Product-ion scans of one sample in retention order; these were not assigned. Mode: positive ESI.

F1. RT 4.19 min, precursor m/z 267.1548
85.1081 7
98.9843 7
107.0852 25
109.0279 15
109.1005 12
120.0899 9
123.0801 21
143.1055 11
145.0621 7
145.0980 8
155.1151 7
162.0701 9
163.1018 8
165.0909 9
167.1048 8
173.0973 9
175.0774 8
184.0360 7
191.0713 9
195.1546 8
197.1120 8
209.1093 6
212.1630 8
213.1255 8
231.1321 21
249.1204 8
252.2367 9
253.9921 8
263.0697 5
265.1405 12
265.1965 7
267.1555 100

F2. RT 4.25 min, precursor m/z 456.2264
119.0486 21
123.0425 24
133.0680 21
137.0582 26
137.0977 21
143.0672 21
145.1028 21
157.0874 22
164.1088 22
165.0883 23
179.0615 21
191.0328 22
193.1064 21
199.1240 23
215.1212 22
217.1204 23
223.0862 21
231.0621 32
237.0693 21
239.0939 26
251.1957 24
261.1102 21
262.1264 22
269.1350 23
292.1037 22
296.1475 22
297.1440 24
322.1031 23
364.0908 24
367.1129 34
401.2287 23
419.2637 25
431.2807 25
454.2611 38
454.2924 23
456.2257 100

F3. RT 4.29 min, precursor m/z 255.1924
105.0327 30
125.0963 7
136.1241 6
147.0829 7
151.1444 7
153.1627 6
155.0656 5
159.0144 6
163.0737 100
164.0791 13
165.0193 6
167.1459 7
169.0663 5
171.0306 7
172.1226 6
177.1617 7
181.1533 6
183.0609 9
189.0403 7
192.1417 8
193.1222 7
195.0925 7
199.0623 8
201.1716 6
207.1712 7
209.0728 5
209.1016 7
225.0633 7
227.0571 15
227.1260 6
236.0980 19
239.1275 12
245.1042 24
246.0671 8
246.1263 8
253.1813 9

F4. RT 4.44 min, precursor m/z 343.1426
97.0631 6
105.0329 51
105.0714 13
106.0336 10
107.0852 6
109.0610 6
111.1157 7
121.1007 6
132.0539 6
135.0868 6
141.1167 7
142.0797 6
143.1099 6
157.1236 8
159.0796 5
162.8378 6
163.0746 100
164.0770 22
165.0908 6
173.1172 6
177.0850 5
181.0998 7
187.0772 8
193.1185 6
201.0475 6
201.1603 6
227.1020 6
247.2004 6
255.1149 6
289.0839 6
293.2110 17
298.1214 6
309.2019 11
311.2137 11
313.2514 6
341.2697 6

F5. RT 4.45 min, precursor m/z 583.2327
107.0872 8
109.0631 7
111.0823 7
115.0501 8
124.0768 11
128.0641 7
146.0936 7
155.0931 7
171.0886 8
175.0974 7
177.0559 7
177.1061 9
184.0737 7
191.1179 9
195.1379 7
199.1185 8
210.1292 9
219.1166 7
225.1050 7
232.1361 8
235.8097 7
239.0570 7
257.1194 8
267.1590 14
285.1742 8
295.6960 8
302.2757 8
308.7985 8
345.1590 8
365.1322 11
443.1698 8
549.3490 7
580.2977 10
580.3532 9
581.3581 23
583.2361 100

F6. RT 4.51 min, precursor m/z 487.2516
99.0237 9
107.0440 8
107.0845 8
111.0759 13
121.0285 9
125.0961 13
135.1122 8
141.0883 8
145.0979 9
151.1111 9
153.1306 8
177.1590 8
189.1088 8
191.0749 9
210.1348 12
225.0303 8
225.1086 22
227.1252 92
228.1297 21
229.1435 8
233.1154 12
243.1151 10
244.1650 8
245.1364 30
299.1476 27
337.1082 13
365.2115 24
451.2291 22
452.2293 12
452.2605 11
469.2429 100
470.2450 36
471.2559 12
475.7180 8
485.2863 11
485.7350 9

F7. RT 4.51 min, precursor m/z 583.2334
107.0801 8
111.0612 7
124.0745 8
125.0930 7
128.0603 8
131.0884 10
136.0845 13
142.0848 7
143.0860 9
148.1189 9
237.1640 7
244.1526 8
250.0593 7
267.1576 13
283.1349 7
295.1866 7
305.0992 7
305.1686 8
313.1246 8
355.2188 8
364.8837 12
377.2805 9
379.2498 12
399.2435 8
437.2421 7
443.6971 7
454.2242 7
481.4591 9
491.6684 7
494.2904 8
534.3712 8
580.3495 17
581.2482 10
581.3094 10
581.3547 18
583.2345 100

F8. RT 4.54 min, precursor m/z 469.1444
105.0683 1
121.1008 1
122.0763 1
141.0875 1
149.0944 1
165.0848 1
189.1305 1
221.1613 1
225.1052 1
242.0543 1
251.1737 1
261.1055 3
262.1115 1
267.1947 1
277.1059 1
293.1633 1
304.2181 1
307.1867 1
309.1852 1
329.1058 1
351.2195 1
369.1882 1
369.2340 1
392.1965 1
399.2441 1
421.3184 1
427.1084 1
431.2615 1
433.1717 1
433.2571 1
434.2731 1
450.7652 1
453.3184 2
466.2445 2
467.2509 3
469.1465 100

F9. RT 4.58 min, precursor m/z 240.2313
93.0721 7
99.0753 7
105.0318 41
106.0356 8
109.1006 7
119.0487 7
125.0555 7
127.0868 7
133.0633 7
137.0885 7
152.1312 9
153.0718 11
162.1006 9
163.0746 100
164.0771 9
165.0915 5
181.0801 8
181.1214 9
199.0961 7
218.1207 7
220.9693 7
223.1706 7
225.1083 8
226.0997 6
227.1023 7
230.0450 7
232.0879 6
240.2316 40

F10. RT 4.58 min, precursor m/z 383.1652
95.0834 8
120.0857 8
123.0780 7
133.0910 8
137.1048 9
149.0945 8
155.1029 8
163.1096 9
167.1126 8
173.1154 7
185.1084 9
189.1088 7
194.0482 7
210.0833 9
227.1245 8
228.0951 9
231.1469 7
235.0931 8
245.1482 7
251.1077 8
256.1642 8
275.1700 7
283.1187 9
305.2074 8
311.2037 8
323.1417 17
324.1500 11
329.2229 10
331.2447 9
348.2153 8
363.2418 9
367.2161 8
376.1621 8
381.1927 13
381.2614 8
383.1672 100

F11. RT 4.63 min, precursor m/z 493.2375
105.0684 3
107.0843 6
141.0932 4
153.1382 4
165.0887 4
170.1072 4
173.1310 4
181.0839 4
189.1279 3
194.1063 4
197.1288 4
209.1510 7
236.1367 3
255.0770 3
264.1680 3
271.0858 4
273.1711 8
275.2029 3
277.2185 4
293.1820 4
293.2194 3
301.2122 5
303.2342 3
325.0752 3
335.1931 6
382.2052 4
383.7342 3
387.2317 4
410.1145 4
455.2561 6
464.7167 4
475.2706 3
477.2798 5
491.2561 4
491.3007 8
493.2411 100

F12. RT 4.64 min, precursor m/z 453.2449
98.0706 8
121.0696 10
128.0614 8
130.0806 8
133.1001 8
149.0425 8
155.1078 8
157.0476 8
177.1539 11
209.1145 8
215.1243 9
217.1000 10
217.1410 8
228.1250 12
243.1312 8
261.1024 14
265.1396 10
265.1740 8
267.1200 8
269.1156 8
283.1553 8
303.3034 8
354.2308 8
364.1668 8
367.2769 9
373.2448 9
376.1542 9
380.2410 9
383.2514 8
393.1539 9
397.2525 8
399.2336 9
409.1407 8
439.2572 8
451.2643 11
453.2431 100

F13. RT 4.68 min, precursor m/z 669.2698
105.0336 9
107.0831 10
117.0698 9
130.0760 10
167.0661 11
170.1103 9
173.0957 17
189.1277 9
194.1022 10
228.1338 10
254.1536 10
295.1765 10
316.1964 10
323.1799 9
337.1947 10
347.1825 16
353.0830 12
353.1902 25
359.2162 11
365.1420 18
389.1879 10
434.2086 12
449.2550 10
461.7381 10
467.2312 13
472.1431 12
479.3024 9
492.2787 11
528.2515 11
551.7822 10
601.2808 12
665.3713 12
667.2628 11
667.3499 13
667.3979 9
669.2750 100

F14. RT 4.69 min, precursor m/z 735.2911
95.0832 3
109.0984 2
116.0717 2
121.0657 2
126.0621 2
147.0828 2
213.1080 3
315.1968 2
347.2270 2
361.2028 3
365.2296 3
390.7447 2
421.2174 3
421.2670 3
463.2218 2
473.2066 4
508.8189 2
519.1944 3
543.2392 3
565.9715 2
647.2599 3
647.3712 4
668.3903 2
679.4039 4
681.4083 3
682.3818 2
691.3000 7
692.2952 4
701.3749 3
714.3155 6
716.3281 2
726.9349 2
731.3693 2
732.3702 4
733.3837 3
735.2958 100

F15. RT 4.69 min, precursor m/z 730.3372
107.0872 11
115.0552 10
129.0680 15
133.0840 9
139.0718 11
141.0506 10
143.1171 11
149.0957 10
155.0689 36
189.0867 10
217.1053 13
219.0732 53
231.1406 9
244.1310 9
263.1621 10
293.1851 10
325.1335 14
333.1648 11
347.1845 11
415.2312 15
425.9175 12
433.2155 16
434.2147 12
435.2201 13
437.2558 10
498.2083 10
651.2720 11
679.3418 11
691.3752 13
713.3160 100
714.3118 52
715.3162 10
727.3237 11
727.4009 10
728.3932 19
730.3448 51

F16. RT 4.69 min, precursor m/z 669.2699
97.1003 6
105.0703 18
133.0649 9
143.0848 8
145.0932 6
167.1099 6
179.1067 6
181.1015 6
197.0505 6
199.0819 6
209.0814 6
211.1015 6
217.0998 6
307.1787 6
316.2813 8
317.2004 6
357.1251 6
357.2153 11
361.1943 7
371.1962 6
375.1482 6
388.2492 6
391.1653 7
408.2119 8
437.2549 6
447.2662 6
468.2331 7
500.7697 6
524.2401 6
609.2394 6
615.3619 7
666.3586 10
667.2897 7
667.3383 13
667.3916 8
669.2715 100

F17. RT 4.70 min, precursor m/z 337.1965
119.0485 13
139.0671 12
143.1051 13
145.0917 14
147.1155 17
151.1101 14
155.1027 14
167.0713 12
171.1094 14
174.0713 12
177.1299 18
184.1033 14
195.1351 14
199.0538 13
208.1395 13
209.0268 14
209.0795 16
211.1419 14
219.0846 16
223.1003 20
223.1644 13
261.1423 14
280.1954 14
291.1530 14
301.0843 14
301.2154 28
302.2273 13
306.0899 13
307.1656 13
311.0560 13
316.2955 15
317.2754 13
319.2263 20
321.1795 17
335.2194 54
337.1981 100

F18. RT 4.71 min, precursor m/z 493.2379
98.0292 4
109.0611 4
123.0117 4
135.0823 4
137.0969 4
145.0477 4
145.0980 4
161.1021 4
183.0341 4
193.1601 4
209.1534 6
217.0736 4
227.1022 4
227.1280 6
245.1542 4
246.1420 4
255.1563 5
258.1471 4
265.1253 4
273.1848 4
283.1820 4
292.1989 4
319.1924 4
361.1908 4
387.7208 5
429.7050 4
438.2867 4
455.2500 6
459.2690 4
470.2058 5
474.3026 4
476.2954 4
477.3307 4
491.2666 6
491.3004 9
493.2405 100

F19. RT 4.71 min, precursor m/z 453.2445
103.0726 4
111.0739 4
125.0976 7
126.0623 4
141.0412 4
144.0939 4
175.0801 4
185.1327 5
193.1503 5
199.0371 4
211.1276 5
220.1071 4
227.1267 7
238.0959 4
251.0477 4
257.0431 4
265.1350 4
285.1896 4
288.1721 5
310.6706 4
316.2002 4
317.2157 5
356.1229 5
383.2163 5
399.1766 5
401.2761 5
404.2492 5
423.6886 4
435.2491 4
437.1886 4
450.2504 4
451.1199 4
451.1959 8
451.2284 7
451.2614 10
453.2451 100

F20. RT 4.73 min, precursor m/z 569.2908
99.0416 8
107.0828 8
123.0830 8
143.1147 8
149.0576 18
155.0903 8
159.0796 8
164.0910 9
177.1141 8
189.1140 8
213.1110 7
221.0725 8
228.1549 8
232.1482 9
263.2025 8
281.1747 7
287.1300 14
289.2969 8
303.1543 8
312.1019 9
315.1176 8
316.2800 7
333.1117 8
378.1617 9
388.2140 8
398.1959 10
411.2342 8
465.2094 10
497.3321 9
517.3099 17
537.2966 8
549.3984 9
555.2905 9
566.3717 15
567.3264 18
569.2954 100

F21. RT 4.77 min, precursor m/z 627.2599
100.0492 4
107.0501 5
129.0564 4
131.0846 4
155.0705 4
203.1048 4
204.1062 4
211.0724 4
215.0744 4
228.9422 4
235.0804 4
253.1434 5
271.0101 4
311.1785 4
324.7056 4
331.1970 4
337.1045 5
337.1318 4
347.2008 4
362.1142 4
379.2447 4
399.2421 4
427.0586 4
428.1686 4
445.3192 4
475.2064 4
517.7413 5
574.3619 4
606.2769 4
613.4297 4
623.5111 4
624.3096 5
624.3609 5
625.2491 5
625.3141 9
627.2621 100

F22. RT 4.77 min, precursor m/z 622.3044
111.0450 20
120.0832 11
137.0929 8
151.0782 12
155.0707 53
167.0866 9
167.1072 8
173.0798 13
217.1048 15
218.1033 9
221.1315 8
229.1588 9
244.1277 8
267.1358 8
278.1763 9
281.0279 9
287.1601 8
303.1575 16
310.2078 8
337.1039 9
343.8932 8
344.1295 9
383.2003 8
401.2384 10
415.2394 8
460.2651 10
467.6909 10
499.7954 9
537.3072 9
601.3463 14
605.2777 100
606.2789 25
607.2880 25
612.7849 9
619.3829 10
622.3105 55

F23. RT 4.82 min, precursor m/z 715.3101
138.0632 5
153.0864 6
198.1125 5
207.0998 5
231.1195 5
241.1272 5
241.1488 5
263.0841 6
272.1736 5
281.1701 5
288.2892 24
289.2936 6
337.0848 6
345.8652 5
355.1195 5
375.1830 5
387.7364 5
406.1861 5
443.8441 5
484.0237 5
490.8712 6
495.2948 6
573.9504 5
575.5186 6
618.4089 5
626.0811 5
679.3227 5
695.3213 6
701.3896 5
701.4186 10
711.3661 7
712.3607 7
713.2828 6
713.3554 6
713.3972 6
715.3159 100

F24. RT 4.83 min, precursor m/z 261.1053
127.0752 23
133.0978 4
139.1047 5
149.0910 6
152.1090 5
159.0771 6
160.1144 6
161.8347 4
162.1333 5
166.1142 4
183.1363 4
207.1355 9
210.0918 5
211.0207 6
219.0935 5
220.1041 4
221.1524 8
223.9969 4
225.1453 4
234.1093 6
237.0326 5
239.1647 5
242.0852 6
243.1567 4
261.1082 100

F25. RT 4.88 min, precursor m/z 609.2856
95.0871 6
123.1175 7
179.1059 9
193.1212 6
197.0756 6
209.1226 7
221.1108 8
223.1792 6
227.1259 10
239.1306 6
239.1784 7
241.0807 7
249.1421 7
267.1554 9
291.2020 10
298.1762 6
310.1624 6
311.1786 8
313.2126 11
337.1036 12
365.1335 6
368.1838 7
384.1701 6
388.2282 6
401.3121 6
421.2771 6
446.2479 8
477.3412 6
493.2391 8
540.2840 7
542.3391 7
544.2516 6
560.3568 7
571.2983 7
607.3247 22
609.2860 100

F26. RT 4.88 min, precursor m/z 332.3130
93.9775 4
103.0907 4
105.0336 39
106.0373 4
113.0965 4
127.0822 4
137.0953 4
141.0834 4
148.9743 4
149.0595 100
150.0624 23
151.0699 4
155.1042 6
173.1136 8
177.1272 4
183.0823 4
191.0986 4
195.1358 5
233.2283 6
270.2769 9
273.1911 4
274.2173 4
275.1531 4
277.2138 6
278.2263 4
279.1547 5
279.2337 9
280.2386 6
289.1277 4
289.1649 4
291.1562 4
297.2064 12
299.1816 5
315.2129 6
321.1508 4
332.3146 33

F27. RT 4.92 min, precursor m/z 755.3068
99.0397 4
107.0523 4
123.0775 5
129.0693 6
133.0954 6
143.0808 11
144.0916 4
147.0757 6
157.1031 4
165.0705 7
173.0934 6
182.1019 6
184.0753 5
185.0786 4
187.1111 4
189.1005 5
195.1096 6
196.1232 6
203.0995 4
207.1141 5
229.1321 5
253.1564 5
254.1704 4
285.3173 5
332.2041 4
383.2358 6
395.1750 5
429.2766 5
434.4784 4
515.2302 5
575.2421 6
582.6713 5
613.8444 5
695.2843 6
753.3885 5
755.3041 100

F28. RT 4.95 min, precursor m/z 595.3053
121.0986 4
143.0838 4
143.1076 4
169.1000 4
204.1236 5
209.0815 5
225.1261 5
233.1491 4
234.9893 4
250.1099 4
256.0973 4
265.1350 4
267.1459 5
267.1719 5
267.9948 4
276.1635 4
279.1479 10
337.1050 6
364.1591 4
378.6647 4
415.2204 5
419.2479 5
424.7902 5
441.2427 5
443.2705 4
489.2913 4
492.2554 4
507.2981 4
541.3526 4
559.3224 5
575.3688 5
579.4172 7
592.3271 5
593.3193 6
593.3326 10
595.3059 100

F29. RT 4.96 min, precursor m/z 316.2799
95.0503 7
95.0863 8
105.0324 39
106.0304 6
109.1006 7
111.0823 7
143.0862 7
149.0582 100
149.1323 9
150.0621 9
153.1455 6
155.1003 6
159.1624 7
161.0971 7
163.0730 6
181.1614 6
193.0800 6
195.1408 6
197.0813 6
230.0961 6
231.0773 7
233.1855 6
243.1195 6
255.9477 8
256.2563 6
261.1832 6
278.2256 6
280.2634 8
283.0917 7
283.1921 6
287.1302 6
287.1639 6
299.1835 7
299.2727 8
301.1432 7
301.2018 8

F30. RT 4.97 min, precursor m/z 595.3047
91.0539 10
126.0970 8
129.0917 10
133.0452 10
143.1053 17
164.8765 9
169.1001 9
172.0967 10
177.0878 8
191.1346 9
201.0252 8
209.1248 10
232.0849 8
232.1485 9
236.0934 8
246.1390 10
261.1105 17
262.1653 9
268.1724 12
279.2040 10
295.1462 9
307.1834 10
337.0966 14
340.6534 10
349.1900 9
359.1422 10
368.2035 9
388.1048 10
541.3436 15
557.3054 11
567.1600 10
579.3330 12
581.2964 13
592.3559 11
593.3381 12
595.3080 100

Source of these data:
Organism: Homo sapiens
Mass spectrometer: maXis
Study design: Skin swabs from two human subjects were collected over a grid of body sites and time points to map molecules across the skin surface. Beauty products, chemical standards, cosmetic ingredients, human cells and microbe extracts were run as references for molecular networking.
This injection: material: skin swab
Data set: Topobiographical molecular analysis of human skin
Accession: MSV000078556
